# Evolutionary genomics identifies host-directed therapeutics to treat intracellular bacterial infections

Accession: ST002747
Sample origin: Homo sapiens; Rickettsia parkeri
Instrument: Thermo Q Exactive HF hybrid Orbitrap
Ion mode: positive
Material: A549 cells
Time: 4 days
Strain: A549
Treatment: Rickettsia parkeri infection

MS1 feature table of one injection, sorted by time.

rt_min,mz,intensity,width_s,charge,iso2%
6.54,1518.1668,6.0e6,6,1,-
6.54,1544.2037,4.7e6,2,-,-
6.54,1208.0021,1.5e6,7,1,-
6.54,337.2738,1.2e6,6,-,-
6.54,769.5929,9.6e5,9,-,-
6.54,601.5194,9.5e5,8,-,-
6.55,774.5922,3.8e6,8,-,-
6.55,824.6122,2.6e6,7,1,-
6.55,818.6414,2.3e6,4,1,-
6.55,1292.8629,1.2e6,5,-,-
6.55,648.5564,9.0e5,8,-,-
6.55,1595.2189,8.3e5,7,-,-
6.56,592.5669,1.1e6,5,-,-
6.57,856.6913,1.9e6,5,1,-
6.57,641.5120,1.5e6,4,1,-
6.57,882.7076,7.8e5,4,-,-
6.57,808.6664,3.2e6,5,1,18
6.57,813.6493,1.4e6,3,-,-
6.57,1388.1153,1.1e6,3,-,-
6.58,1570.2524,6.8e6,4,1,61
6.58,1282.8729,3.2e6,4,-,-
6.58,916.6794,3.2e6,11,1,-
6.58,820.6197,2.5e6,5,1,-
6.58,1552.2013,1.9e6,4,1,-
6.58,631.5663,1.2e6,11,-,-
6.58,1596.2570,1.1e6,5,1,-
6.58,1291.8610,1.0e6,5,-,-
6.58,1586.2403,9.2e5,4,-,-
6.58,521.5127,8.4e5,13,-,-
6.58,496.5087,8.0e5,4,-,-
6.58,438.3789,8.0e5,20,-,-
6.58,1387.1099,7.5e5,3,-,-
6.59,772.2226,1.5e6,5,2,-
6.59,664.5882,7.9e5,5,-,-
6.60,794.6043,9.7e6,5,1,-
6.60,1266.8494,8.7e6,5,1,-
6.60,757.5906,7.1e6,9,1,-
6.60,742.5749,3.3e6,13,1,-
6.60,1283.8754,2.1e6,4,1,-
6.60,859.7258,1.8e6,5,1,-
6.60,771.3870,1.7e6,5,1,-
6.60,873.7430,1.3e6,5,-,-
6.61,810.6370,5.3e6,6,1,-
6.61,826.6917,4.4e6,5,1,-
6.61,1574.2574,2.4e6,5,1,-
6.61,816.6665,1.1e6,2,-,-
6.61,735.5737,1.1e6,8,-,-
6.61,836.7304,9.6e5,6,-,-
6.61,859.6252,8.3e5,10,-,-
6.61,1288.8289,7.7e5,4,-,-
6.61,752.6352,2.4e6,5,-,-
6.61,807.6791,2.2e6,6,-,-
6.61,772.9998,1.3e6,5,1,-
6.61,749.9905,7.5e5,4,-,-
6.62,770.6039,9.2e6,6,-,-
6.62,301.7966,2.9e6,14,-,-
6.62,1577.2714,1.6e6,7,-,-
6.62,877.6883,1.0e6,4,-,-
6.62,840.5999,8.0e5,4,-,-
6.63,1547.2542,9.0e6,6,-,-
6.63,825.6878,7.5e6,5,-,-
6.63,829.6470,5.2e6,7,-,-
6.63,848.6151,2.6e6,5,1,-
6.63,734.5696,1.7e6,8,-,-
6.63,1588.2613,1.5e6,6,-,-
6.63,849.7422,1.1e6,5,-,-
6.63,1494.1896,1.1e6,4,-,-
6.63,749.7846,1.9e6,4,1,-
6.63,748.9850,1.6e6,5,-,-
6.63,747.4430,1.6e6,4,-,-
6.63,748.2404,1.5e6,5,-,-
6.63,1505.2004,1.4e6,6,1,-
6.63,385.2737,1.2e6,4,-,-
6.63,773.8423,1.2e6,2,-,-
6.64,748.2544,1.7e6,3,-,-
6.64,835.7255,1.3e6,5,-,-
6.65,822.6366,8.1e6,13,1,-
6.65,806.6754,5.0e6,6,-,-
6.65,771.6083,4.5e6,6,-,-
6.65,1526.1722,2.8e6,6,1,-
6.65,642.5458,1.7e6,3,1,-
6.65,1589.2648,1.4e6,5,-,-
6.65,805.5939,1.2e6,5,-,-
6.66,538.5387,1.0e6,6,-,-
6.66,1500.1407,8.8e5,5,-,-
6.66,1150.7836,8.8e5,3,1,-
6.66,874.6679,8.0e5,4,-,-
6.66,1502.1901,7.7e6,3,1,53
6.66,1556.2251,2.2e6,5,-,-
6.66,1534.1554,1.9e6,4,1,58
6.66,654.6788,1.9e6,6,-,-
6.66,1558.2324,1.0e6,9,-,-
6.66,713.5900,7.9e5,4,-,-
6.67,787.6708,3.8e6,5,1,14
6.67,804.5894,2.2e6,5,-,-
6.67,605.5849,1.4e6,4,-,-
6.68,1508.1398,5.7e6,4,1,53
6.68,1134.7885,4.8e6,5,1,30
6.68,686.5713,2.5e6,5,1,-
6.68,613.5552,2.4e6,4,1,-
